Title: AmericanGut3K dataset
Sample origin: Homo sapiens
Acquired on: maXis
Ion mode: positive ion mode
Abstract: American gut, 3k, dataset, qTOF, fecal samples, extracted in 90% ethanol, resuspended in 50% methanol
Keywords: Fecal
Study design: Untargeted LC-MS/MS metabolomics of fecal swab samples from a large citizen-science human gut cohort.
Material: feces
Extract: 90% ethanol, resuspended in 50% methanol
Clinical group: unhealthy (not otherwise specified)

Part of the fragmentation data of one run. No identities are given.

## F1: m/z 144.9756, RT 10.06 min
{"peakList": [[85.0397, 4], [104.0436, 6], [121.9451, 5], [121.9652, 100], [122.0030, 3], [131.9594, 23]]}

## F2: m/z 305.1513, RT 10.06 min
{"peakList": [[90.9803, 35], [91.0513, 100], [104.0068, 31], [147.0085, 22], [168.0336, 52], [170.0309, 79], [190.0241, 98], [194.0801, 27], [212.2373, 26], [238.0174, 21], [258.0072, 25], [280.9225, 32], [287.1105, 26], [303.1491, 45], [303.1997, 17], [303.2379, 18]]}

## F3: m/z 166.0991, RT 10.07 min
{"peakList": [[83.0622, 3], [84.0639, 2], [109.0732, 1], [122.0819, 2], [124.0514, 3], [124.0857, 62], [125.0798, 3], [148.0892, 8], [149.0608, 1], [166.0958, 100]]}

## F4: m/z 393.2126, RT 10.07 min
{"peakList": [[90.9715, 5], [148.0052, 6], [156.9965, 8], [158.9644, 31], [159.0301, 4], [187.0778, 7], [226.9492, 21], [246.0797, 5], [254.9837, 5], [264.9980, 9], [295.2094, 5], [296.9783, 4], [325.0041, 5], [346.9326, 6], [346.9955, 4], [375.2494, 4], [391.3055, 4], [393.2086, 100]]}

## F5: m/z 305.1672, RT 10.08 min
{"peakList": [[91.0500, 40], [124.0882, 32], [138.8745, 36], [147.0140, 33], [152.0029, 33], [158.9604, 32], [168.0331, 64], [170.0293, 94], [190.0217, 100], [190.8705, 39], [191.0124, 33], [211.0653, 28], [212.2346, 68], [213.2370, 33], [290.1310, 36], [302.9219, 43], [303.1319, 32], [303.1805, 32]]}

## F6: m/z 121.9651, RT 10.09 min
{"peakList": [[103.0528, 20], [121.9642, 100]]}

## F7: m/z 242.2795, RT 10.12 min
{"peakList": [[77.0050, 36], [85.1016, 100], [99.0997, 26], [148.0741, 27], [166.0441, 34], [188.1186, 26], [199.1020, 21], [224.1215, 27]]}

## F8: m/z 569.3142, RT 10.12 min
{"peakList": [[107.9675, 10], [158.9615, 11], [165.0877, 6], [175.0389, 7], [216.1008, 7], [270.2772, 10], [300.2882, 9], [301.0236, 7], [353.7982, 6], [362.9103, 8], [383.0125, 8], [388.9709, 7], [436.9790, 6], [503.2867, 6], [567.0938, 6], [567.3686, 9], [567.5606, 6], [569.3152, 100]]}

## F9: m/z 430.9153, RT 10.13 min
{"peakList": [[90.9727, 19], [119.0857, 11], [156.9487, 8], [158.9650, 26], [175.0330, 8], [190.0158, 10], [215.0919, 13], [217.0883, 12], [226.9493, 100], [227.9647, 12], [231.0983, 9], [233.0249, 8], [235.0497, 10], [262.0286, 8], [265.0342, 11], [306.0073, 11], [411.1684, 9], [429.2793, 43]]}

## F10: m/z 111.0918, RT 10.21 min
{"peakList": [[110.0693, 24], [111.0506, 5], [111.0662, 3], [111.0904, 100]]}

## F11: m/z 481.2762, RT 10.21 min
{"peakList": [[90.9765, 16], [124.9348, 6], [150.9726, 7], [151.0947, 6], [151.9680, 7], [190.0254, 9], [213.1147, 7], [216.9163, 8], [226.0473, 6], [233.1737, 6], [343.2175, 7], [366.0393, 8], [411.0603, 6], [437.3474, 8], [461.0216, 9], [478.5382, 7], [479.2365, 14], [479.3219, 100]]}

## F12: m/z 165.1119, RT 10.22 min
{"peakList": [[79.0555, 7], [83.0579, 18], [84.0399, 6], [107.0576, 6], [121.0735, 5], [122.0698, 5], [124.0850, 63], [125.0659, 6], [147.0978, 9], [148.0854, 30], [165.1106, 100]]}

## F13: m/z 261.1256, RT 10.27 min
{"peakList": [[90.9735, 100], [92.9771, 26], [104.0077, 28], [158.9594, 34], [162.1025, 78], [175.0709, 28], [176.0789, 36], [209.9107, 27]]}

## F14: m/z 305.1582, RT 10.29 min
{"peakList": [[87.9754, 5], [90.9762, 4], [91.0537, 3], [104.0072, 8], [105.0067, 4], [147.0154, 5], [148.0085, 3], [162.0139, 3], [168.0360, 14], [170.0291, 8], [177.0566, 3], [186.8831, 3], [190.0143, 3], [212.2354, 12], [213.2362, 3], [303.1469, 7], [303.2337, 3], [305.1563, 100]]}

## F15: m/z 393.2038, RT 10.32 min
{"peakList": [[90.9750, 8], [105.0051, 4], [158.9645, 21], [169.0166, 3], [171.0337, 2], [195.1228, 2], [214.1407, 4], [225.0399, 4], [226.9496, 11], [239.9788, 5], [327.0370, 3], [327.9945, 3], [337.1815, 2], [351.1446, 2], [390.9651, 2], [391.1955, 11], [391.2889, 2], [393.2086, 100]]}

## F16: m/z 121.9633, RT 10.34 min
{"peakList": [[121.5954, 8], [121.9642, 100], [122.0683, 9], [122.0960, 53]]}

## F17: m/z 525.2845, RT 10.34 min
{"peakList": [[89.0587, 6], [90.9757, 5], [219.2069, 6], [226.9517, 5], [235.9253, 5], [250.9559, 5], [277.0255, 6], [295.1961, 5], [317.2619, 6], [386.9751, 5], [457.0115, 4], [458.9463, 8], [459.0199, 5], [476.8916, 5], [476.9663, 4], [482.9380, 5], [522.5983, 7], [525.2842, 100]]}

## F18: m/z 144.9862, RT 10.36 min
{"peakList": [[121.9648, 100], [122.9682, 2], [131.9604, 28]]}

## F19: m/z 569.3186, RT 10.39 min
{"peakList": [[90.9737, 7], [226.9486, 20], [233.0089, 10], [238.9562, 6], [244.8909, 8], [251.1235, 7], [283.2620, 7], [333.0070, 7], [362.9240, 14], [388.8563, 7], [399.9864, 7], [434.9672, 8], [443.0292, 6], [455.9945, 7], [566.2932, 10], [567.2587, 11], [567.4420, 7], [569.3118, 100]]}

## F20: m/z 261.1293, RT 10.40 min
{"peakList": [[90.9750, 3], [152.9629, 4], [178.0946, 5], [191.1361, 4], [215.0529, 4], [216.0006, 5], [261.1296, 100]]}

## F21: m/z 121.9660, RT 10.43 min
{"peakList": [[105.0710, 11], [121.9648, 100]]}

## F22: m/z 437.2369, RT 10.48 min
{"peakList": [[85.0991, 6], [98.9840, 34], [130.0628, 5], [147.0134, 10], [155.9638, 8], [172.9888, 5], [212.0320, 5], [230.9857, 6], [233.0298, 16], [298.9598, 5], [301.0084, 4], [324.9622, 4], [367.1066, 5], [368.8906, 5], [368.9943, 6], [393.9702, 7], [434.4575, 5], [437.2350, 100]]}

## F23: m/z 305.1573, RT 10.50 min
{"peakList": [[80.9454, 5], [91.0477, 5], [91.9780, 6], [151.0754, 6], [155.9581, 10], [168.0349, 8], [170.0289, 7], [171.9962, 5], [190.0221, 19], [212.2341, 14], [236.0983, 3], [258.0065, 8], [282.0372, 3], [287.0859, 3], [303.1420, 4], [305.1564, 100]]}

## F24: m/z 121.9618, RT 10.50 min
{"peakList": [[106.0645, 7], [121.9644, 100]]}
